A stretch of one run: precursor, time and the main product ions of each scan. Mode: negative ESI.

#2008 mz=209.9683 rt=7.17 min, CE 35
124.990 1.00
141.001 0.22
156.012 0.18
61.987 0.08
64.969 0.06
63.961 0.05
94.980 0.04

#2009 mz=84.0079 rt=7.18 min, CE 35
57.034 1.00
70.055 0.91
82.043 0.86
52.975 0.81

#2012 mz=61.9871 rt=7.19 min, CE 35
61.987 1.00
61.995 0.32
60.992 0.01

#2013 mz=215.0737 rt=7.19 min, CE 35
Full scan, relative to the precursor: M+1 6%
215.074 1.00
66.965 0.21
149.116 0.13
65.957 0.11
147.100 0.08
144.000 0.05
142.996 0.04
93.053 0.04
175.010 0.04
138.039 0.03

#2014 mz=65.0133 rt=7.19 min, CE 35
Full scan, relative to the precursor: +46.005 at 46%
65.013 1.00
64.006 0.03
64.969 0.02

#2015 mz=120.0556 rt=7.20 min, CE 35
120.056 1.00
61.987 0.04
79.029 0.04
65.013 0.03
103.919 0.03
65.997 0.02
69.993 0.02
67.041 0.02

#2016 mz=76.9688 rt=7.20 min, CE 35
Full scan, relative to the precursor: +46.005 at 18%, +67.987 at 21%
76.969 1.00
59.966 0.03
59.984 0.02

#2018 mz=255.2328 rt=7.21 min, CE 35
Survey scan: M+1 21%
255.233 1.00

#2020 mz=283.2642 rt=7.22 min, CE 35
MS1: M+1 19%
283.264 1.00
124.990 0.03
135.030 0.01

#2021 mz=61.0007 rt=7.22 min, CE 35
60.992 1.00

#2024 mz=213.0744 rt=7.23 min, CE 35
213.078 1.00
64.969 0.22
149.116 0.12
63.961 0.10
147.100 0.07
142.004 0.04
141.001 0.04
93.053 0.04
92.049 0.03
136.043 0.03

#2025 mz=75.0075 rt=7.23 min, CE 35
59.966 1.00
62.044 0.17

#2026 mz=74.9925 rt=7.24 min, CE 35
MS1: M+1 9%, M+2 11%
74.993 1.00
59.966 0.03
58.076 0.01
70.093 0.01

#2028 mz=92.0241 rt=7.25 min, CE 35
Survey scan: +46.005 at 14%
65.013 1.00
92.024 0.90
75.989 0.05
50.002 0.04

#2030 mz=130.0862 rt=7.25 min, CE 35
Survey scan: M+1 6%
130.086 1.00
74.024 0.01
84.081 0.01
89.013 0.01
82.065 0.01
65.013 0.01
100.924 0.01
120.961 0.01
90.109 0.01

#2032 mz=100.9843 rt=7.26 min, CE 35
56.995 1.00
60.992 0.60
58.029 0.52
74.993 0.40
84.950 0.31
57.033 0.30

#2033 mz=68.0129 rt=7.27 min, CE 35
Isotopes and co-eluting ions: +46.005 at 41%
68.013 1.00
50.002 0.42
65.997 0.03
64.806 0.01
53.152 0.01
58.877 0.01

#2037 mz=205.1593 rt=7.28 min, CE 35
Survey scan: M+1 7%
205.159 1.00
164.971 0.05
166.054 0.04
56.995 0.02
192.963 0.01
152.971 0.01
189.128 0.01
59.984 0.01
125.899 0.01

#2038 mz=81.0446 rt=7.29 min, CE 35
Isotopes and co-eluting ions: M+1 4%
81.045 1.00
65.013 0.18
64.018 0.05

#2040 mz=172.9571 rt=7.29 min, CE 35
154.947 1.00
172.957 0.30
132.983 0.05
132.056 0.05
76.969 0.03

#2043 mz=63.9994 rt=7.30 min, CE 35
63.991 1.00
64.000 0.33
63.961 0.04
62.996 0.01
63.023 0.01

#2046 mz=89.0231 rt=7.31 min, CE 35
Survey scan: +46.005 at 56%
89.023 1.00
87.008 0.03
71.013 0.03
73.030 0.02
61.999 0.01

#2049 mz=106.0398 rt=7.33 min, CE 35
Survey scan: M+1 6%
106.040 1.00
65.013 0.16
64.018 0.10
59.995 0.03
79.029 0.01

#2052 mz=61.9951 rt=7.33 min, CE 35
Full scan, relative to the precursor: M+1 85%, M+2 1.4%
61.987 1.00
61.995 0.29

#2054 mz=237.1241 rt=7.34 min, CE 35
237.124 1.00
193.134 0.07
157.012 0.02
124.991 0.01
150.128 0.01
83.934 0.01
73.910 0.01
204.904 0.01
90.959 0.01
221.227 0.01

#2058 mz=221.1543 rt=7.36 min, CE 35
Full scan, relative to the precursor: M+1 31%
221.154 1.00
180.948 0.02
164.083 0.01
121.028 0.01
207.138 0.01
159.851 0.01
168.949 0.01
84.996 0.01
71.049 0.01
164.216 0.01

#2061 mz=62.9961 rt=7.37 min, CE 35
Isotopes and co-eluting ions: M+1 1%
62.996 1.00

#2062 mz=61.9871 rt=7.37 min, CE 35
61.987 1.00
61.995 0.30

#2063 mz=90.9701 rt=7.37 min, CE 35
90.970 1.00
74.990 0.63
50.002 0.25
75.961 0.11
59.966 0.10
64.018 0.07
59.013 0.04
79.883 0.02
73.893 0.02

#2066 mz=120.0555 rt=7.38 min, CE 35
120.056 1.00
61.987 0.07
103.919 0.03
79.029 0.03
73.918 0.03
93.033 0.03
77.110 0.03
65.013 0.03
74.956 0.02
102.877 0.02

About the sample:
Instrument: Q Exactive
Method: HILIC negative mode DDA
Material: standard mix of compounds in water
Run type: standard
Sample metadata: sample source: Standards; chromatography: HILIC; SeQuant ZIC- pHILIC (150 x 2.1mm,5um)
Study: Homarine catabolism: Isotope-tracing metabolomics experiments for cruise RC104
